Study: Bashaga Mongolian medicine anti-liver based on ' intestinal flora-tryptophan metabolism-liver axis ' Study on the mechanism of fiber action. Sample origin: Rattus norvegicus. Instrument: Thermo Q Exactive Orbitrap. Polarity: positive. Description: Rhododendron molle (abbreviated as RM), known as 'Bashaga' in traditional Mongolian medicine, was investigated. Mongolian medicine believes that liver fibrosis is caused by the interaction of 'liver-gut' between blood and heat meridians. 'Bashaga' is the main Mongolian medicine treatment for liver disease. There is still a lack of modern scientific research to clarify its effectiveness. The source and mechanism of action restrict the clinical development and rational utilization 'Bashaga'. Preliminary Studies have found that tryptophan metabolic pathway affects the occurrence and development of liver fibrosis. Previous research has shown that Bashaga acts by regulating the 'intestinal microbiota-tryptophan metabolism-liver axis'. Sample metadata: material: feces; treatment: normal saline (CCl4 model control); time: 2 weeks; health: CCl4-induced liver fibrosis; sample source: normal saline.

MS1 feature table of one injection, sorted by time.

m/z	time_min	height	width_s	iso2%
146.0602	5.97	4.6e5	13	-
804.4581	5.97	4.3e5	15	-
215.1796	5.97	4.1e5	11	-
111.9848	5.97	3.9e5	157	-
270.2794	5.97	3.9e5	11	-
278.1962	5.97	3.9e5	35	-
489.3581	5.97	3.8e5	6	-
370.2953	5.97	3.8e5	9	-
344.3162	5.97	3.7e5	11	-
201.1639	5.97	3.5e5	13	-
172.2061	5.97	3.4e5	17	-
306.1913	5.97	3.4e5	15	-
364.2330	5.97	3.0e5	13	-
517.3499	5.97	3.0e5	13	-
145.1014	5.97	2.9e5	9	-
164.0670	5.97	2.7e5	54	-
111.5412	5.97	2.7e5	76	-
159.1170	5.97	2.6e5	11	-
422.2753	5.97	2.5e5	9	-
161.0963	5.97	2.5e5	11	-
351.2531	5.97	2.5e5	13	-
328.3212	5.97	2.4e5	9	-
515.3718	5.97	2.4e5	13	-
513.3561	5.97	2.4e5	15	-
121.1015	5.97	2.3e5	15	-
531.3665	5.97	2.2e5	19	-
661.4049	5.97	2.2e5	26	-
242.2843	5.97	2.2e5	43	-
339.2895	5.97	2.2e5	22	-
531.3298	5.97	2.1e5	15	-
170.9810	5.97	2.1e5	57	-
412.2543	5.97	2.1e5	11	-
200.2242	5.97	2.1e5	19	-
104.0308	5.97	2.1e5	63	-
662.4087	5.97	2.0e5	9	-
471.3109	5.97	2.0e5	15	-
389.2490	5.97	2.0e5	17	-
229.2723	5.97	1.9e5	22	-
201.2338	5.97	1.8e5	19	-
217.1953	5.97	1.8e5	13	-
191.1068	5.97	1.7e5	19	-
259.2058	5.97	1.7e5	22	-
384.2381	5.97	1.7e5	28	-
200.2502	5.97	1.7e5	44	-
125.0382	5.97	1.6e5	19	-
189.1275	5.97	1.6e5	43	-
130.1642	5.97	1.6e5	30	-
124.0873	6.00	1.8e6	9	-
358.2951	6.00	1.5e6	9	-
582.3427	6.00	9.1e5	9	-
381.3155	6.00	7.3e5	9	-
233.1900	6.00	6.3e5	9	-
205.1589	6.00	5.6e5	9	-
207.1746	6.00	5.5e5	13	-
175.1484	6.00	4.3e5	11	-
245.1901	6.00	4.1e5	9	-
189.1639	6.00	3.8e5	9	-
193.1590	6.00	3.2e5	15	-
187.1485	6.00	3.1e5	9	-
149.1327	6.00	2.9e5	15	-
500.3429	6.00	2.8e5	26	-
203.1797	6.00	2.2e5	15	-
174.1490	6.00	1.7e5	59	-
217.1590	6.00	1.2e5	9	-
299.2582	6.04	1.1e6	11	-
316.3212	6.04	9.5e5	9	-
323.2218	6.04	8.5e5	6	-
389.3164	6.04	6.6e5	6	-
533.2935	6.04	6.1e5	13	-
162.0551	6.04	5.8e5	15	-
208.0605	6.04	4.0e5	13	-
917.4863	6.04	2.8e5	13	-
425.3050	6.04	2.4e5	19	-
333.2426	6.04	1.6e5	6	-
432.2384	6.07	1.4e6	9	-
119.0859	6.07	7.6e5	11	-
295.2270	6.07	7.5e5	41	-
112.5201	6.07	4.2e5	30	-
319.1906	6.07	2.8e5	9	-
181.1225	6.07	2.2e5	15	-
391.3243	6.07	1.6e5	11	-
473.3630	6.11	1.8e6	13	-
451.3210	6.11	1.1e6	9	-
337.2352	6.11	4.6e5	19	-
499.3400	6.11	2.5e5	15	-
323.2581	6.11	1.8e5	22	-
371.2584	6.15	1.8e6	9	-
389.2689	6.15	1.1e6	9	-
630.4059	6.15	9.3e5	13	-
584.4310	6.15	7.7e5	9	-
374.3630	6.15	7.0e5	7	-
144.0658	6.15	5.3e5	9	-
452.4214	6.15	2.6e5	11	-
411.2893	6.15	2.3e5	9	-
315.2321	6.15	1.5e5	7	-
126.0553	6.15	1.3e5	15	-
295.1907	6.18	7.7e5	7	-
390.3215	6.18	7.3e5	13	-
448.3250	6.18	5.1e5	9	-
598.3068	6.18	3.0e5	11	-
